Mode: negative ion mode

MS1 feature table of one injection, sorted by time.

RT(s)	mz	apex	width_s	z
591	162.980	1.2e1	4	-
591	180.840	3.0e0	3	-
592	207.835	1.4e1	11	-
592	117.926	2.0e1	5	-
592	178.973	9.1e0	4	-
592	217.857	8.1e0	5	-
592	172.863	6.5e0	5	-
592	128.878	4.1e0	6	-
593	197.804	1.9e1	10	-
593	172.831	1.4e1	6	-
593	105.934	3.0e0	3	-
593	206.969	1.2e1	3	-
593	183.009	1.1e1	3	-
593	173.877	7.8e0	5	-
593	180.869	6.1e0	4	-
593	921.419	2.0e0	4	-
594	195.807	1.7e1	5	-
594	118.994	1.0e1	7	-
594	104.930	2.0e0	7	-
594	235.935	2.0e0	3	-
594	378.743	2.0e0	3	-
595	141.867	1.3e1	5	-
595	177.849	5.5e0	7	-
595	184.859	3.0e0	5	-
595	219.859	3.0e0	3	-
595	310.842	2.0e0	5	-
595	163.861	9.7e0	3	-
595	198.868	6.1e0	4	-
595	249.186	3.0e0	4	-
596	100.932	2.3e1	13	-
596	103.916	1.1e1	9	-
596	199.803	8.1e0	5	-
596	215.861	1.1e1	3	-
596	229.019	9.1e0	6	-
596	187.981	7.1e0	6	-
596	379.782	3.4e0	4	-
597	162.845	1.5e1	5	-
597	136.870	6.1e0	7	-
597	251.794	2.0e0	4	-
597	144.920	1.0e1	6	-
597	164.832	7.1e0	3	-
597	233.852	5.1e0	5	-
597	101.940	5.1e0	4	-
598	125.871	3.5e1	8	-
598	134.985	9.5e0	9	-
598	142.954	3.0e0	7	-
599	102.947	2.6e1	19	-
599	134.893	2.4e1	18	-
599	104.930	2.0e0	7	-
599	103.921	1.2e1	8	-
599	145.935	1.0e1	7	-
600	179.841	5.1e0	6	-
600	190.924	5.1e0	7	-
600	1890.538	2.0e0	4	-
600	195.804	2.4e1	3	-
600	187.975	7.1e0	4	-
601	160.841	2.3e1	3	-
601	123.900	1.0e1	5	-
601	173.865	1.0e1	3	-
601	101.929	6.1e0	2	-
601	143.984	5.1e0	10	-
602	288.781	3.0e0	3	-
602	142.954	3.0e0	7	-
602	168.835	1.1e1	4	-
602	134.992	9.1e0	4	-
602	138.863	4.1e0	4	-
603	405.264	1.9e1	12	-
603	102.951	1.9e1	2	-
603	134.897	1.6e1	6	-
603	143.868	6.1e0	4	-
603	153.874	6.1e0	5	-
603	263.873	6.1e0	4	-
603	130.884	5.1e0	5	-
603	162.981	1.4e1	4	-
603	173.874	1.4e1	8	-
604	141.870	1.3e1	4	-
604	183.012	1.2e1	6	-
604	114.942	9.8e0	5	-
604	174.835	1.1e1	3	-
605	127.871	2.4e1	5	-
606	129.872	6.1e0	6	-
606	151.876	1.0e1	4	-
606	235.909	5.1e0	4	-
607	161.865	1.3e1	5	-
607	134.983	7.1e0	6	-
607	157.868	6.6e0	6	-
607	190.924	5.1e0	3	-
607	164.893	3.0e0	4	-
608	114.936	2.0e1	4	-
608	205.834	9.1e0	6	-
608	1728.075	3.0e0	3	-
608	100.932	2.6e1	28	-
608	160.845	2.4e1	17	-
608	352.834	4.7e0	5	-
608	186.841	3.0e0	4	-
609	160.840	2.1e1	8	-
609	170.830	1.9e1	7	-
609	101.938	1.2e1	9	-
610	103.919	1.7e1	7	-
610	178.976	1.2e1	5	-
610	164.836	7.1e0	4	-
610	129.867	6.1e0	6	-
610	787.512	3.0e0	4	-
610	206.909	2.0e0	5	-
610	172.828	1.5e1	5	-
610	114.932	1.1e1	3	-
610	141.868	1.0e1	6	-
610	136.896	9.1e0	5	-
610	122.900	5.1e0	6	-
611	151.880	7.1e0	5	-
611	176.854	4.1e0	3	-
611	189.863	5.1e0	7	-
612	134.986	1.3e1	8	-
612	287.780	8.1e0	5	-
612	118.932	1.3e1	7	-
613	173.866	7.8e0	3	-
614	114.935	1.7e1	4	-
614	157.863	8.1e0	5	-
614	117.933	2.1e1	6	-
614	143.863	9.4e0	12	-
614	112.982	7.1e0	4	-
614	119.912	5.1e0	4	-
615	187.966	5.1e0	6	-
615	405.271	2.6e1	12	-
615	183.013	1.7e1	4	-
615	159.869	1.0e1	7	-
616	170.833	1.9e1	6	-
616	174.873	8.1e0	4	-
616	378.802	3.0e0	4	-
616	128.888	4.1e0	3	-
616	126.880	3.0e0	3	-
617	187.862	9.1e0	4	-
617	124.895	4.1e0	4	-
617	160.840	3.0e1	12	-
618	249.154	1.4e1	4	-
618	172.832	1.1e1	9	-
618	177.848	6.1e0	5	-
618	113.923	4.1e0	3	-
618	102.948	2.5e1	21	-
618	162.838	2.4e1	6	-
618	134.897	1.9e1	5	-
618	963.381	2.0e0	4	-
619	127.870	2.2e1	7	-
619	167.879	4.1e0	5	-
620	159.871	1.4e1	4	-
620	145.926	8.1e0	6	-
620	112.989	8.1e0	2	-
620	265.144	8.1e0	6	-
620	130.887	4.1e0	3	-
621	1734.003	2.0e0	4	-
622	143.866	1.4e1	4	-
622	103.921	1.3e1	3	-
622	178.979	9.1e0	7	-
622	200.860	6.1e0	2	-
622	118.901	6.1e0	3	-
623	218.870	1.0e1	4	-
623	180.886	9.1e0	4	-
623	153.870	4.1e0	3	-
623	244.804	4.1e0	4	-
623	118.010	3.0e0	4	-
624	134.989	1.0e1	6	-
624	143.986	3.0e0	5	-
624	141.866	1.3e1	4	-
625	249.155	1.7e1	4	-
625	114.934	1.5e1	4	-
625	368.978	8.1e0	3	-
626	160.845	2.4e1	4	-
626	122.898	9.1e0	8	-
626	127.871	2.9e1	10	-
626	206.969	1.5e1	5	-
626	103.925	1.2e1	5	-
626	129.871	5.1e0	2	-
626	143.986	3.0e0	5	-
627	134.895	1.7e1	3	-
627	171.839	3.0e0	5	-
627	104.926	3.0e0	4	-
628	339.207	1.7e1	5	-
628	199.851	1.1e1	4	-
628	145.933	7.7e0	5	-
628	159.871	9.1e0	9	-
629	197.810	2.8e1	10	-
629	113.925	4.1e0	3	-
629	206.973	1.7e1	8	-
629	157.862	1.0e1	4	-
629	135.896	7.7e0	7	-
629	176.837	6.1e0	4	-
630	173.876	1.6e1	6	-
630	390.789	4.1e0	5	-
630	187.980	6.1e0	4	-
631	162.982	1.5e1	6	-
631	143.860	6.5e0	6	-
631	165.838	4.1e0	9	-
631	122.899	4.1e0	4	-
632	162.838	2.0e1	4	-
632	173.863	7.1e0	4	-
632	174.829	7.1e0	6	-
632	206.827	5.8e0	4	-
632	177.844	5.1e0	8	-
632	118.014	4.1e0	4	-
633	136.904	5.6e0	2	-
633	144.925	1.3e1	4	-
633	118.995	1.0e1	5	-
634	117.927	3.0e1	22	-
634	134.898	1.3e1	6	-
634	179.845	8.1e0	3	-
635	159.866	8.9e0	7	-
635	129.865	6.1e0	6	-
635	147.936	2.0e0	5	-
636	127.875	2.6e1	3	-
636	164.835	1.2e1	3	-
636	162.986	1.3e1	4	-
636	187.846	1.0e1	5	-
636	123.902	8.1e0	4	-
637	272.788	8.1e0	4	-
638	114.933	1.7e1	11	-
638	112.984	7.1e0	4	-
638	201.862	3.1e0	8	-
638	117.927	2.1e1	3	-
638	339.192	1.7e1	4	-
638	207.836	1.1e1	3	-
638	209.826	3.0e0	3	-
639	127.871	2.3e1	9	-
639	134.894	2.3e1	15	-
639	195.809	2.0e1	7	-
639	118.992	9.3e0	5	-
639	218.870	8.5e0	5	-
639	352.844	4.1e0	4	-
639	174.878	7.1e0	4	-
640	160.842	2.6e1	5	-
640	206.970	1.3e1	4	-
640	265.147	1.2e1	7	-
640	183.015	1.1e1	5	-
640	145.936	8.1e0	3	-
640	170.835	1.9e1	7	-
640	178.979	6.7e0	6	-
640	187.973	6.1e0	6	-
641	161.862	1.5e1	7	-
641	159.869	1.1e1	4	-
641	177.851	7.1e0	5	-
641	137.009	3.3e1	16	-
642	162.840	2.1e1	5	-
642	146.942	1.1e1	3	-
644	134.990	1.2e1	5	-
644	112.983	6.1e0	4	-
644	118.990	8.9e0	3	-
644	143.864	6.1e0	3	-
645	102.951	2.1e1	7	-
645	141.870	1.5e1	7	-
645	779.558	2.0e0	4	-
645	161.864	2.3e1	9	-
645	162.984	1.1e1	7	-
645	324.766	3.0e0	4	-
646	164.842	1.7e1	4	-
646	159.867	1.5e1	5	-
646	418.970	1.2e1	13	-
647	146.938	1.1e1	4	-
647	117.929	3.2e1	9	-
647	197.810	2.7e1	6	-
647	405.265	2.4e1	15	-
647	165.857	3.5e0	4	-
648	207.837	1.4e1	4	-
648	265.145	1.3e1	5	-
648	160.843	2.6e1	11	-
648	102.947	2.3e1	27	-
649	125.926	2.0e1	8	-
649	178.979	1.3e1	5	-
649	143.865	7.1e0	9	-
650	101.935	1.1e1	5	-
650	122.891	4.1e0	5	-
651	170.833	2.1e1	6	-
651	118.994	8.1e0	5	-
651	162.838	2.6e1	8	-
651	173.870	1.3e1	3	-
653	137.010	2.9e1	2	-
653	172.869	1.4e1	3	-
653	206.829	6.1e0	9	-
654	160.845	2.3e1	3	-
654	103.919	1.2e1	12	-
654	270.863	4.1e0	3	-
654	117.926	2.5e1	14	-
654	405.267	2.0e1	6	-
654	118.988	8.7e0	7	-
655	198.862	5.1e0	4	-
655	102.950	2.1e1	8	-
655	168.838	1.2e1	6	-
656	162.983	1.3e1	4	-
656	218.872	7.1e0	3	-
656	195.809	2.4e1	6	-
657	134.896	2.7e1	5	-
657	127.871	2.4e1	4	-
657	113.922	7.4e0	4	-
657	141.868	1.1e1	11	-
658	195.811	2.4e1	5	-
658	205.838	1.0e1	5	-
659	151.880	7.1e0	4	-
660	142.884	3.0e0	6	-
660	227.794	3.0e0	3	-
660	170.834	1.8e1	9	-
661	127.867	2.1e1	5	-
661	177.851	8.1e0	4	-
661	129.865	3.0e0	6	-
661	197.807	3.6e1	11	-
661	125.930	1.4e1	5	-
661	135.901	1.1e1	7	-
662	195.805	2.0e1	5	-
662	114.931	1.1e1	6	-
663	100.932	2.7e1	13	-
663	184.868	6.1e0	4	-
664	162.838	2.7e1	14	-
664	161.867	1.7e1	4	-
664	178.968	7.0e0	5	-
664	198.867	5.1e0	4	-
664	205.836	9.5e0	4	-
664	337.207	4.1e0	5	-
665	151.877	6.1e0	6	-
666	127.869	2.6e1	17	-
666	118.927	1.5e1	4	-
666	114.937	1.5e1	5	-
667	177.849	7.1e0	3	-
667	217.846	5.1e0	4	-
667	206.973	1.2e1	6	-
667	164.838	1.0e1	4	-
668	405.265	1.9e1	12	-
668	199.852	1.6e1	5	-
668	136.888	1.3e1	6	-
668	122.895	9.1e0	7	-
668	155.861	6.4e0	4	-
668	178.863	5.1e0	4	-
669	197.808	3.5e1	9	-
669	162.980	1.4e1	6	-
669	199.802	1.3e1	5	-
669	123.902	1.0e1	5	-
669	126.881	4.1e0	5	-
669	265.144	1.8e1	9	-
669	125.927	1.8e1	9	-
669	103.922	1.1e1	9	-
670	135.895	6.3e0	3	-
670	159.862	1.1e1	5	-
671	114.936	1.5e1	5	-
672	207.836	1.4e1	6	-
672	199.857	1.3e1	4	-
672	179.841	6.1e0	2	-
673	118.927	1.1e1	4	-
673	118.992	1.0e1	4	-
673	181.833	4.1e0	4	-
673	102.949	2.1e1	5	-
673	216.844	1.3e1	4	-
673	297.152	1.1e1	3	-
675	117.928	2.7e1	14	-
675	195.814	2.4e1	6	-
675	225.799	4.1e0	5	-
675	160.843	2.5e1	11	-
675	136.894	1.1e1	4	-
675	123.899	6.1e0	4	-
676	265.149	1.8e1	4	-
676	101.929	6.7e0	7	-
676	104.927	6.1e0	2	-
676	172.836	1.5e1	6	-
676	157.857	5.1e0	4	-
677	178.979	1.2e1	4	-
677	112.983	1.0e1	8	-
678	160.840	2.0e1	4	-
678	197.808	3.2e1	22	-
678	134.894	2.3e1	5	-
678	159.865	1.2e1	5	-
679	146.936	1.7e1	3	-
679	168.838	1.2e1	5	-
680	485.276	1.1e1	3	-
680	267.148	4.1e0	4	-
680	178.980	8.1e0	4	-
681	112.989	9.1e0	4	-
681	118.992	8.1e0	8	-
681	129.873	6.1e0	6	-
681	195.810	2.5e1	5	-
681	160.844	2.4e1	9	-
681	183.017	1.2e1	2	-
682	162.839	2.7e1	14	-
682	125.873	3.2e1	10	-
682	134.892	2.7e1	3	-
682	199.852	9.7e0	5	-
682	146.946	8.1e0	4	-
683	137.011	3.0e1	5	-
683	178.838	4.1e0	4	-
684	134.898	1.6e1	3	-
684	143.862	1.0e1	3	-
684	200.853	9.1e0	3	-
684	174.825	1.5e1	7	-
684	266.144	1.0e1	5	-
684	173.870	8.3e0	4	-
685	125.927	1.6e1	4	-
685	134.987	1.1e1	5	-
685	174.875	9.5e0	6	-
685	129.924	4.1e0	4	-
685	125.876	3.2e1	8	-
685	205.840	1.1e1	4	-
686	129.870	9.1e0	7	-
686	169.871	4.1e0	6	-
688	127.871	2.4e1	5	-
688	206.973	1.1e1	8	-
688	118.933	9.4e0	5	-
